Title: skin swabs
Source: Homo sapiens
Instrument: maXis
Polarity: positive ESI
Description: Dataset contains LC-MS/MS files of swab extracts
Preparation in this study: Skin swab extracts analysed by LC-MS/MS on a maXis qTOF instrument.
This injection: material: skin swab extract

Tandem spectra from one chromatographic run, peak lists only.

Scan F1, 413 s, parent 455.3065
strong (>30%): 135.121 212.082 228.119 233.199 253.151 284.024 289.216 397.788 438.353 453.752

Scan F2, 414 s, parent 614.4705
strong (>30%): 133.087 415.253
medium (5-30%): 89.060 134.094 177.111 221.137 228.123 416.256 597.470 611.427

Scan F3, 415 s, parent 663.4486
strong (>30%): 136.061 158.966 228.122 229.117 296.300 330.269 338.243 460.275 622.026 661.478

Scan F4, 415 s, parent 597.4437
strong (>30%): 133.087 415.254
medium (5-30%): 89.059 221.132 371.228 416.258 417.259 594.380 595.376 597.445

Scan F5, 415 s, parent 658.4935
strong (>30%): 125.096 133.085 173.156 177.109 177.128 251.178 309.143 342.700 459.281 656.425

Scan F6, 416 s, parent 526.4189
strong (>30%): 327.202 523.603
medium (5-30%): 89.059 133.085 177.114 328.204 509.404 524.606
weak (<5%): 510.406 524.312

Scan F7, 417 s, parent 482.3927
strong (>30%): 283.174
medium (5-30%): 89.060 133.084 177.114 195.122 284.181 465.375 466.387
weak (<5%): 133.107 480.401

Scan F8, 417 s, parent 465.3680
strong (>30%): 283.175
medium (5-30%): 89.061 133.090 177.112 214.254 215.196 239.151 284.180 463.305 463.784

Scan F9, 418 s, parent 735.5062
strong (>30%): 147.102 155.091 193.045 389.812 461.295 654.285 679.350 732.585 733.469 733.786

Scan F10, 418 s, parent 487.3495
strong (>30%): 296.291 485.305
medium (5-30%): 97.104 195.136 200.097 211.086 237.148 244.178 339.235 468.378

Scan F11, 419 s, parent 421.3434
strong (>30%): 239.148
medium (5-30%): 98.069 133.089 177.109 195.121 227.204 308.276 359.183 385.149 418.221

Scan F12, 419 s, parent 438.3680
strong (>30%): 239.148
medium (5-30%): 103.078 171.174 217.192 219.170 227.139 240.147 241.172 279.205 416.194

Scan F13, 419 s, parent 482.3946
strong (>30%): 141.096 203.169 228.115 258.252 280.183 283.176 300.040 441.205 444.185 480.373

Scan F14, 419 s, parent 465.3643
strong (>30%): 213.221 271.267 283.179 367.802
medium (5-30%): 177.089 185.153 207.012 240.151 254.211 257.127

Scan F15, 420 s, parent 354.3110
strong (>30%): 313.303 331.300
medium (5-30%): 101.041 113.078 177.140 228.117 312.283 335.290 337.283 349.209

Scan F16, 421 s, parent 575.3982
strong (>30%): 101.071 103.075 131.108 182.129 188.103 228.120 253.143 566.364 573.344 573.411

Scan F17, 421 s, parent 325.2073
strong (>30%): 209.082 267.155 278.257 323.266

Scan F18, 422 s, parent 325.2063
strong (>30%): 98.977 99.000 100.985 115.115 173.140 183.043 228.228 253.144 286.181 318.186

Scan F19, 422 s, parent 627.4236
strong (>30%): 325.216
medium (5-30%): 107.070 155.069 161.117 171.173 185.185 229.219 273.247 274.250 326.217

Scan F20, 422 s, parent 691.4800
strong (>30%): 228.115 239.151 336.260 426.076 533.322 576.368 683.457 687.541 688.435 689.438

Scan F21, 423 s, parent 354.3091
strong (>30%): 313.288 331.305 332.301
medium (5-30%): 95.083 111.061 127.092 129.074 286.899 289.229 315.160

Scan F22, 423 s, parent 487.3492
strong (>30%): 77.059 123.106 135.095 185.130 191.147 208.104 241.131 347.305 452.306 469.373

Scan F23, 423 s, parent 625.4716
strong (>30%): 103.074 185.185 229.216 287.257 288.266 289.212 327.168 622.023 623.038 623.380

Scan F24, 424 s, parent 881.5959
strong (>30%): 175.081 260.109 423.250 465.348 591.873 675.105 783.684 811.508 823.626 879.586

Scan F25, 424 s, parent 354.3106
strong (>30%): 214.140 331.300 332.307
medium (5-30%): 85.103 103.076 115.058 137.131 147.081 170.076 333.299

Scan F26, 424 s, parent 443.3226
strong (>30%): 89.063 172.104 185.122 193.192 221.065 231.181 255.207 273.108 285.222 313.255

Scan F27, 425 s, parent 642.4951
strong (>30%): 148.114 187.139 279.178 301.197 395.944 404.232 639.388 639.947 640.458 640.939

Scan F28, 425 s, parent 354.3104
strong (>30%): 331.302 332.304
medium (5-30%): 77.005 99.061 101.037 111.060 131.096 147.083 315.301 333.305

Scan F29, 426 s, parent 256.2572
strong (>30%): 81.069 102.093 124.118 138.966 147.118 237.223

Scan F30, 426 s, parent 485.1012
strong (>30%): 99.079 177.108 207.133 225.064 266.094 300.150 316.121 437.340 442.371 468.288

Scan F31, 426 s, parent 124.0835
strong (>30%): 124.087
medium (5-30%): 123.095 124.036 124.112

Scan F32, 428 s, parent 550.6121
strong (>30%): 298.346 547.367 547.863 548.365 548.611
medium (5-30%): 109.063 228.117 527.973 548.315 548.847

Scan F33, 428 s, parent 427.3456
strong (>30%): 98.986 103.075 188.100 217.099 251.117 257.064 277.223 309.115 381.343 425.284

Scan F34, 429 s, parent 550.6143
strong (>30%): 299.350 547.373 547.866 548.614 548.871
medium (5-30%): 202.124 213.120 238.150 531.301 538.492

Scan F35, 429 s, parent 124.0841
strong (>30%): 124.086
medium (5-30%): 124.036
weak (<5%): 123.086

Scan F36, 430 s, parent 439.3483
strong (>30%): 87.042 127.152 133.085 135.114 155.083 191.176 201.168 205.197 227.180 381.810

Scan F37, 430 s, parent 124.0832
strong (>30%): 124.086
medium (5-30%): 123.095 124.108

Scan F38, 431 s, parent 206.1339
strong (>30%): 76.076 137.968 147.046 170.114 188.067 188.125

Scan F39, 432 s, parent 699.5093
strong (>30%): 89.060 133.083 503.308 504.313
medium (5-30%): 134.091 177.113 446.959 505.367 525.347 696.459

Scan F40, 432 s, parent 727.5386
strong (>30%): 185.185 229.220 724.513 725.428
medium (5-30%): 205.147 249.176 263.190 281.192 287.265 375.309

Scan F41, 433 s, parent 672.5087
strong (>30%): 133.086 177.111 459.281
medium (5-30%): 89.058 131.121 134.093 149.115 217.176 221.142 662.736

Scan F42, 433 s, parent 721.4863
strong (>30%): 148.103 177.123 311.256 336.238 353.253 354.940 374.295 608.407 704.480 719.408

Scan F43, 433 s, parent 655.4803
strong (>30%): 459.284 652.414
medium (5-30%): 107.075 133.084 175.098 221.141 271.264 273.219 460.288 653.432

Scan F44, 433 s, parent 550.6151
strong (>30%): 298.346 547.358 548.605
medium (5-30%): 131.113 163.097 189.126 293.181 310.307 548.369 548.458

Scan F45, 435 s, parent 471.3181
strong (>30%): 101.061 125.069 175.157 275.113 469.285
medium (5-30%): 134.079 195.936 223.091 249.082 254.213

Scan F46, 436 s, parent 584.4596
strong (>30%): 133.084 371.228
medium (5-30%): 89.059 115.070 177.112 179.130 364.780 501.372 567.441 581.391

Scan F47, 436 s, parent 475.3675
strong (>30%): 439.357 457.366 458.379
medium (5-30%): 109.103 191.182 259.241 330.251 439.317 440.360 472.334

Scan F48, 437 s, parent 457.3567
strong (>30%): 439.356 457.360
medium (5-30%): 161.132 167.105 195.135 201.163 221.192 235.169 249.183 440.363

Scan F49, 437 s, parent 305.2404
strong (>30%): 95.085 259.241
medium (5-30%): 107.085 135.115 161.130 177.161 195.141 203.177 245.206 287.247

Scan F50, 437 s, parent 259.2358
strong (>30%): 107.084 109.100 135.115 161.134 163.154 177.162 203.178 203.234 204.181 232.045

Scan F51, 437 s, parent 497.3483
strong (>30%): 283.174
medium (5-30%): 133.084 284.176 285.184 479.393
weak (<5%): 89.064 237.110 239.155 421.213 482.079

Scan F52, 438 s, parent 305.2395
strong (>30%): 259.242
medium (5-30%): 125.135 135.116 260.245 287.236
weak (<5%): 123.118 149.130 163.149 177.166 269.222

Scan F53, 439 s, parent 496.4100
strong (>30%): 133.086 283.174 327.225
medium (5-30%): 147.101 177.110 228.119 242.191 273.201 284.183 479.391

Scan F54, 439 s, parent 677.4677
strong (>30%): 125.136 129.091 259.247 272.104 343.217 361.169 375.162 498.302 634.328 675.465

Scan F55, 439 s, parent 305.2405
strong (>30%): 259.242
medium (5-30%): 135.118 175.146 177.164 181.124 203.178 260.247 287.238
weak (<5%): 149.133 163.146

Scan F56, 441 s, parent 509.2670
strong (>30%): 89.057 133.085 191.133 228.121 229.222 250.183 294.201 465.329 466.336 467.355

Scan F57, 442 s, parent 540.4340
strong (>30%): 89.061 497.359 523.424
medium (5-30%): 133.083 147.103 228.119 236.155 327.207 510.355 538.321

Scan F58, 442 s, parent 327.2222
strong (>30%): 97.094 110.069 134.104 182.884 194.996 267.231 308.302 325.129

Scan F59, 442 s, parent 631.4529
strong (>30%): 327.229
medium (5-30%): 328.229 345.240 368.258
weak (<5%): 325.213 329.235 355.073 369.266 627.936 628.420

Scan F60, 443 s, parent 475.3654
strong (>30%): 439.351 440.353 457.369 458.368
medium (5-30%): 123.116 189.159 201.162 221.155 237.186 421.350

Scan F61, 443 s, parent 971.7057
strong (>30%): 497.360 498.362
weak (<5%): 458.375 499.362 500.372 515.366

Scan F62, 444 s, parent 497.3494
strong (>30%): 103.040 133.089 212.236 221.141 227.107 235.156 239.193 285.276 479.390 495.346

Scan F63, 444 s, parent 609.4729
strong (>30%): 259.242 305.249
medium (5-30%): 149.132 205.143 260.244 287.235 306.251 491.276 606.359 606.406

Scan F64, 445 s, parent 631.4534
strong (>30%): 327.230
medium (5-30%): 328.232 345.243 368.255
weak (<5%): 327.290 369.257 627.911

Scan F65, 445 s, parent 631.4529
strong (>30%): 327.229
medium (5-30%): 328.233 345.239 368.255
weak (<5%): 329.231 346.242 369.262

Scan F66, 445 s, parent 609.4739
strong (>30%): 259.242 305.248
medium (5-30%): 135.117 260.245 287.235 306.252
weak (<5%): 177.165 181.122 203.177 261.248

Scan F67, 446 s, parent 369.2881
strong (>30%): 327.229
medium (5-30%): 328.232 345.244
weak (<5%): 215.136 329.177 342.049 345.284 347.245 351.326 367.175

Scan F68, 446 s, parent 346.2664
strong (>30%): 259.243 305.247
medium (5-30%): 189.163 306.251
weak (<5%): 95.086 163.148 177.164 181.123 260.246 287.235

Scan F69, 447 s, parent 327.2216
strong (>30%): 129.070 258.197 286.131 325.271
medium (5-30%): 89.065 193.159 292.162 309.170

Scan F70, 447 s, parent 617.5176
strong (>30%): 229.198 259.242 373.312 599.519 600.524
medium (5-30%): 205.144 269.221 270.225 355.307 615.443

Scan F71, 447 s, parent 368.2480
strong (>30%): 327.230 345.238
medium (5-30%): 137.138 328.230 346.243 351.270
weak (<5%): 211.096 279.210 309.239 329.224

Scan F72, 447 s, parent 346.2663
strong (>30%): 259.242 305.248
medium (5-30%): 109.102 175.151 177.168 306.250
weak (<5%): 163.146 260.251 287.235 305.315

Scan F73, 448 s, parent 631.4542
strong (>30%): 327.227 345.237
medium (5-30%): 101.074 168.041 368.251 531.086 565.220 593.322 627.922 629.407

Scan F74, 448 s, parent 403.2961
strong (>30%): 171.138
medium (5-30%): 196.131 199.115 201.160 227.065 228.128 358.308 371.245 400.153 401.159

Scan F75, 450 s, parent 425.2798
strong (>30%): 151.095 166.043 205.867 207.115 217.193 292.953 310.298 335.166 384.191 423.307

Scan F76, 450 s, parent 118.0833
strong (>30%): 118.086
medium (5-30%): 116.972 117.959

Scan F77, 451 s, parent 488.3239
strong (>30%): 488.326
medium (5-30%): 85.100 125.130 147.099 164.156 177.114 293.103 375.173 383.137 485.107

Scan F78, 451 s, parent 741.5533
strong (>30%): 738.462 738.977 739.497
medium (5-30%): 133.083 185.187 229.217 283.256 287.257 739.459 739.970

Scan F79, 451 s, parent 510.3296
strong (>30%): 115.075 129.072 161.111 165.099 173.971 205.966 249.172 300.222 478.822 508.240

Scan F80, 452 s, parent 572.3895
strong (>30%): 127.135 147.102 171.170 244.862 277.196 391.192 434.306 527.984 569.262 569.436

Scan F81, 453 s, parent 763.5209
strong (>30%): 738.465 760.491 760.982 761.485 762.001
medium (5-30%): 89.046 264.052 305.256 307.183 575.378

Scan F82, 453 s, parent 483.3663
strong (>30%): 481.363
medium (5-30%): 185.188 226.215 271.261 377.204 418.349 440.182 443.242 445.233 466.965

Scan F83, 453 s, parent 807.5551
strong (>30%): 184.085 237.075 347.253 503.350 540.321 738.473 803.457 804.518 805.518 805.568

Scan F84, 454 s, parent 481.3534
strong (>30%): 87.044 155.100 171.099 209.145 231.040 253.107 265.159 349.169 382.173 463.356

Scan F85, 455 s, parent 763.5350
strong (>30%): 348.291 352.750 380.281 594.347 694.455 694.939 730.996 759.610 760.502 761.538

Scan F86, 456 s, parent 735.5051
strong (>30%): 83.086 363.199 434.349 650.940 672.939 673.438 687.488 727.254 731.514 733.507

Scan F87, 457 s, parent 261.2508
strong (>30%): 95.083 97.101 111.113 125.128 135.114 137.129 151.144 163.146 165.161 205.197

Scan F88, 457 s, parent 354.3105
strong (>30%): 331.302
medium (5-30%): 131.086 133.083 150.079 252.047 295.281 313.288 314.295 332.300 349.320

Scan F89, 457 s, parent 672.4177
strong (>30%): 89.060 177.115 199.128 213.123 228.117 284.261 597.916 670.009 670.430 670.462

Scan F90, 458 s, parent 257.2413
strong (>30%): 80.953 97.063 103.073 159.140 170.132 171.032 219.928 237.216 239.244 240.104

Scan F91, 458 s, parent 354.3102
strong (>30%): 331.300
medium (5-30%): 89.039 99.062 101.038 113.080 122.075 313.302 314.290 323.247 332.305

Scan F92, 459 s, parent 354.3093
strong (>30%): 313.294 331.303
medium (5-30%): 98.047 99.062 113.074 113.090 228.126 252.279 313.170 332.301

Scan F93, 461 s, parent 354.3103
strong (>30%): 313.293 331.302 332.302
medium (5-30%): 99.062 99.124 113.083 171.996 199.125 248.852 314.291

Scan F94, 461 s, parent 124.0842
strong (>30%): 124.087
medium (5-30%): 123.081 123.961 124.037

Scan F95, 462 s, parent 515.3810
strong (>30%): 118.091 133.091 147.103 199.135 221.141 381.243 437.307 443.320 506.367 513.370

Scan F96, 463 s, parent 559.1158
strong (>30%): 133.089 135.098 209.031 253.151 317.105 355.065 371.105 373.094 414.766 417.192

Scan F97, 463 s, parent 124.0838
strong (>30%): 124.087
medium (5-30%): 102.956 116.972
weak (<5%): 107.071 115.965

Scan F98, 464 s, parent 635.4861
strong (>30%): 249.192 271.204 329.241 370.268 534.837 574.370 576.266 619.546 620.541 633.408

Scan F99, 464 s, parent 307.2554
strong (>30%): 91.054 109.100 111.063 123.121 165.161 187.156 202.896 226.116 261.248 272.253

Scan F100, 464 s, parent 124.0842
strong (>30%): 124.088
medium (5-30%): 115.967
weak (<5%): 83.058

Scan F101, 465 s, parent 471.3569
strong (>30%): 471.363
medium (5-30%): 82.941 184.889 261.215 342.274 427.359 433.299 453.342 454.361 468.535

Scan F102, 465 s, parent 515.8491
strong (>30%): 85.103 117.122 133.085 177.109 203.124 258.204 309.197 377.217 495.960 507.363

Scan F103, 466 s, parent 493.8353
strong (>30%): 133.080 141.159 175.131 229.123 373.219 373.709 410.245 417.309 433.248 485.339

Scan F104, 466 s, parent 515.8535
strong (>30%): 133.089 170.192 232.138 237.065 281.217 366.266 413.344 464.276 472.214 514.345

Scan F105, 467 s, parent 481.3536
strong (>30%): 133.086 217.153 229.215 253.037 281.223 340.964 344.128 401.155 427.279 433.315

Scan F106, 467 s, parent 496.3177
strong (>30%): 133.089 147.100 228.118 232.131 281.129 318.193 396.166 413.141 486.348 494.566

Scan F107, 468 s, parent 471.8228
strong (>30%): 87.068 103.077 228.126 255.148 261.223 292.091 351.700 431.095 452.333 463.324

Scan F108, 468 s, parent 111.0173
strong (>30%): 106.013 111.019
medium (5-30%): 91.005 100.011
weak (<5%): 99.938

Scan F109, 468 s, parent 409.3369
strong (>30%): 93.063 95.085 137.130 163.154 173.131 203.181 231.219 266.171 313.248 391.339

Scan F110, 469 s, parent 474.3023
strong (>30%): 89.062 161.133 177.162 218.968 247.174 357.331 457.307 471.144 471.834 472.371

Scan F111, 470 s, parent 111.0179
strong (>30%): 111.022
medium (5-30%): 93.043

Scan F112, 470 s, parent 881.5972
strong (>30%): 228.119 344.774 425.333 554.972 587.772 821.554 832.825 870.104 878.058 879.609

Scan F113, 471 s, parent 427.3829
strong (>30%): 95.085 109.101 161.134 191.178 192.182 207.176 215.188 217.194 219.210 409.379

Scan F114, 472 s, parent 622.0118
strong (>30%): 117.091 269.932 271.252 289.939 292.925 475.984 481.373 539.986 619.414 619.920

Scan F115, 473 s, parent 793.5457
strong (>30%): 793.552
medium (5-30%): 147.105 242.850 287.039 363.238 481.376 789.511 790.563 791.690 791.848

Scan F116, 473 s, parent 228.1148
strong (>30%): 109.103 137.094 175.138 184.204 186.979 191.178 200.979 211.120 211.149 225.874

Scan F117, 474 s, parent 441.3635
strong (>30%): 81.038 83.097 117.095 119.085 201.165 285.110 377.981 423.361 426.378 439.193

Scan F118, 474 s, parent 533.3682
strong (>30%): 127.150 155.071 239.102 273.218 313.201 359.259 367.275 519.272 527.368 530.413
